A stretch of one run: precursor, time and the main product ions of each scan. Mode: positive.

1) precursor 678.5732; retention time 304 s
125.0011;3.7, 184.0737;100.0, 185.0768;48.5, 186.0778;44.1, 187.0802;6.5, 622.4754;1.8, 660.5528;2.5, 675.5369;4.8

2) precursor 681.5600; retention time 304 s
59.0632;0.8, 271.2072;1.1, 335.1688;1.8, 335.1817;0.6, 453.1403;2.4, 468.4687;3.1, 468.4833;1.1, 474.4700;2.7, 498.4804;16.5, 509.1843;7.1, 565.2455;5.0, 621.3094;23.3, 622.4806;31.7, 639.3288;1.2, 664.4547;1.3, 681.5540;100.0

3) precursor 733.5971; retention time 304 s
184.0737;30.6, 675.5437;100.0, 733.5953;13.5

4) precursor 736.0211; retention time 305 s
184.0735;21.8, 185.0784;8.9, 186.0790;2.5, 430.7287;2.2, 444.2104;4.6, 459.7784;3.7, 503.2993;2.1, 514.4418;3.5, 514.4663;18.5, 515.4637;6.5, 618.1912;3.2, 624.4234;2.2, 638.4317;7.1, 638.4523;19.7, 639.4489;22.2, 675.5410;33.2, 675.9754;2.0, 676.4529;2.0, 676.4752;12.0, 676.5461;20.1, 677.5500;100.0, 697.5239;74.5, 698.5231;26.9, 701.1890;4.1, 705.5178;12.2, 705.9935;8.2, 706.0125;18.9, 736.0180;68.6

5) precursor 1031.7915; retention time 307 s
492.4930;1.3, 694.5110;3.1, 697.5276;11.9, 698.5339;2.7, 837.4702;0.9, 1000.6539;1.1, 1001.6342;0.5, 1031.7886;100.0

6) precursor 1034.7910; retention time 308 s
514.4611;4.3, 638.4313;9.4, 644.3212;1.2, 675.5421;4.2, 697.5272;100.0, 698.5115;1.8, 698.5563;4.6, 973.4570;2.2, 1003.5358;2.9, 1034.7898;47.0

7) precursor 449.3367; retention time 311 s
59.0633;55.6, 59.0869;0.9, 83.0864;0.8, 84.0801;2.0, 85.0417;0.8, 100.1120;4.3, 127.0805;1.0, 152.0645;0.7, 233.9014;0.9, 235.1324;1.3, 267.1122;1.9, 271.1230;4.2, 301.1377;2.5, 306.1443;2.3, 306.2080;1.0, 350.1832;3.5, 350.3287;1.3, 350.3487;8.3, 366.2551;1.1, 389.2053;6.2, 389.3329;0.8, 407.1786;0.6, 407.2369;1.2, 419.2418;39.5, 449.3382;100.0

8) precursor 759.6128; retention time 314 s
184.0736;27.6, 683.5484;1.1, 701.5583;100.0, 759.6051;18.4

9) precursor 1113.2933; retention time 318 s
104.1052;1.5, 540.4722;2.5, 664.4482;9.5, 664.4780;11.8, 665.4482;0.9, 665.4773;2.8, 701.5811;2.9, 721.5158;2.9, 723.2172;3.9, 723.5383;83.7, 724.5417;29.3, 725.5280;2.9, 725.5541;5.6, 801.5029;4.1, 802.5017;13.5, 1082.2719;11.0, 1082.3080;11.0, 1113.3058;100.0

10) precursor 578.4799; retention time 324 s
100.1138;63.1, 303.2306;5.6, 307.2945;5.7, 307.3279;11.3, 377.3423;25.1, 391.3553;38.4, 419.3533;26.5, 433.3668;100.0, 479.1813;21.2, 479.2016;49.6, 479.3696;31.9, 525.4661;14.8, 563.4562;84.5

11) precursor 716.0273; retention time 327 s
184.0764;11.7, 463.2756;12.4, 506.4946;19.4, 616.1912;3.6, 617.1708;7.1, 686.4784;3.8, 716.0209;100.0

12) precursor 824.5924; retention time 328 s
166.0684;1.7, 184.0731;40.4, 652.4547;6.2, 709.5729;1.7, 764.4581;2.7, 764.4929;2.7, 764.5175;3.6, 766.5377;100.0, 776.4913;3.6, 780.5515;10.9, 793.5229;3.7, 806.5713;2.8

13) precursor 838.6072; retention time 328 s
184.0733;13.5, 780.5549;100.0, 838.6067;23.7

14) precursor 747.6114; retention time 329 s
184.0734;47.6, 671.5543;1.4, 689.5588;100.0, 712.5461;1.1, 729.6002;2.6

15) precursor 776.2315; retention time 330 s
149.0484;2.1, 184.0730;6.1, 207.0307;7.6, 223.0657;4.0, 267.0006;9.4, 281.0535;11.7, 297.0748;4.0, 341.0181;15.3, 355.0682;34.1, 371.0971;32.8, 389.1154;2.9, 429.0893;19.1, 445.1200;16.6, 503.1056;20.5, 593.4543;11.4, 616.1872;10.4, 617.1842;26.8, 693.4537;3.1, 716.2878;3.8, 717.4152;4.7, 717.4463;10.2, 741.1968;12.6, 741.5602;3.2, 743.4554;1.6, 749.5489;2.8, 749.5661;1.6, 754.5181;6.4, 776.2324;100.0

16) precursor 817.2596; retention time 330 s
59.0625;12.1, 179.1062;6.5, 184.0737;12.0, 219.1746;15.2, 490.3081;2.3, 519.2762;2.4, 713.5147;12.5, 730.5533;37.6, 730.5829;4.2, 742.5464;2.4, 744.4622;4.3, 749.5464;11.4, 750.5321;4.3, 752.5118;9.5, 758.5788;7.2, 759.5757;3.8, 765.0221;14.4, 765.0475;2.9, 773.5306;4.4, 776.5010;1.5, 776.5483;4.4, 781.5710;4.4, 786.0399;9.3, 786.9565;5.9, 787.0079;2.9, 800.5230;4.4, 817.2637;100.0

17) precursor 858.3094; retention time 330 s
59.0619;1.9, 100.1126;12.7, 184.0735;2.5, 776.5148;4.4, 797.4778;2.2, 858.3107;100.0

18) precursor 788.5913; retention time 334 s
184.0721;17.4, 730.5374;100.0, 788.5887;23.4

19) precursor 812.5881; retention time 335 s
184.0731;62.3, 219.1689;1.9, 219.1794;3.8, 625.4924;3.2, 625.5276;3.2, 627.5113;9.5, 627.5209;6.4, 693.4483;13.3, 752.4980;7.0, 752.5208;8.7, 752.5414;10.4, 752.5646;7.0, 754.5063;23.9, 754.5397;100.0, 754.5807;7.0, 794.6139;10.7, 795.4934;3.6

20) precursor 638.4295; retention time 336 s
88.0777;3.4, 88.1130;10.9, 213.1663;1.4, 223.0501;6.3, 271.2014;1.6, 279.1206;4.1, 335.1812;4.4, 439.1995;2.0, 453.1216;6.0, 509.1855;23.8, 551.3284;6.1, 565.2512;19.7, 582.2566;3.8, 621.3062;100.0

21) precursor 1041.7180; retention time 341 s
173.1525;1.1, 236.2405;1.6, 252.2700;1.7, 264.2694;4.3, 490.4984;1.2, 502.4980;4.4, 520.5090;44.8, 538.5200;11.7, 540.4055;1.1, 682.5612;5.2, 700.5843;2.5, 725.5472;2.1, 726.5638;1.1, 756.5511;2.1, 757.5633;2.0, 778.5386;4.4, 780.5600;2.8, 802.5273;2.1, 830.6281;1.5, 844.6149;11.5, 862.6204;6.7, 981.5870;1.9, 1006.6657;67.4, 1007.5490;1.3, 1021.3809;1.3, 1024.5276;2.4, 1024.6757;100.0, 1041.7109;9.5

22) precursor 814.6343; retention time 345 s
184.0732;12.9, 756.5527;100.0

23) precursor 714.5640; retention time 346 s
124.9976;1.3, 184.0733;43.0, 502.4938;1.0, 520.5020;3.3, 542.4905;26.2, 573.4911;10.9, 666.4834;39.8, 667.4738;2.2, 685.0256;1.6, 685.5642;2.4, 701.3238;1.0, 703.5756;100.0, 704.5629;3.7, 704.5881;2.6

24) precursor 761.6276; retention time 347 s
184.0731;26.3, 685.5647;1.1, 703.5758;100.0, 761.6232;14.4

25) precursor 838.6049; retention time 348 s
184.0731;12.4, 780.5541;100.0, 838.6053;16.8

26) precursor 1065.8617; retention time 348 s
184.0734;19.2, 542.4864;6.4, 666.4857;20.4, 703.5735;100.0, 703.6451;1.5, 704.5764;6.2, 714.5686;1.5, 717.5857;1.5, 725.5566;83.3, 726.5706;3.2, 1062.4388;1.3, 1065.8485;53.6

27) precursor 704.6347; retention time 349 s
86.0984;3.2, 125.0004;7.7, 166.0632;1.4, 184.0732;100.0, 185.0760;45.1, 503.5030;1.1, 686.5689;13.0, 702.3309;4.5

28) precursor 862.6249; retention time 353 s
184.0736;1.4, 252.2679;1.6, 264.0578;1.6, 264.2702;26.5, 282.2815;2.9, 408.2135;3.8, 409.2237;2.5, 490.4923;3.4, 502.4979;11.8, 504.5199;2.7, 520.5081;85.6, 538.5157;11.3, 627.3770;2.5, 627.5314;1.6, 677.5336;2.0, 682.5594;4.1, 700.5554;1.3, 700.5768;1.0, 745.4921;1.1, 745.5559;2.9, 780.5311;2.3, 783.0341;4.0, 802.5452;5.0, 804.5499;8.9, 818.5367;3.9, 844.6096;96.4, 845.5502;2.0, 862.6174;100.0

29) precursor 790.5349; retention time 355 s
184.0737;4.7, 369.3507;13.3, 404.3873;5.6, 502.3219;1.0, 503.3297;0.7, 504.3486;0.8, 585.4904;0.9, 601.5139;0.6, 604.5264;0.8, 605.5358;1.5, 607.4702;10.9, 627.5295;0.7, 627.5509;0.6, 628.5405;0.9, 645.4991;0.8, 649.5027;1.4, 692.5068;1.4, 703.5858;0.9, 730.5397;0.8, 731.4645;9.6, 732.5681;0.7, 747.0452;0.7, 751.5687;3.3, 752.5738;0.9, 752.5906;0.8, 763.4760;1.1, 778.5488;1.7, 790.5441;100.0

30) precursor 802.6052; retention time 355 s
146.9806;1.8, 184.0731;21.2, 219.1745;27.5, 220.1776;11.0, 487.2270;1.4, 502.3304;3.7, 503.3391;2.3, 504.3548;1.5, 597.4879;4.0, 600.5053;1.5, 603.5380;5.4, 619.4693;32.4, 652.5298;1.7, 743.4598;33.3, 744.5536;100.0, 785.5272;4.2, 800.5771;1.5

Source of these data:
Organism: Homo sapiens
Sample: clinical group: scleroderma with PAH; method: reversed-phase LC-MS, positive mode, QTOF; treatment: rest; material: plasma
Dataset: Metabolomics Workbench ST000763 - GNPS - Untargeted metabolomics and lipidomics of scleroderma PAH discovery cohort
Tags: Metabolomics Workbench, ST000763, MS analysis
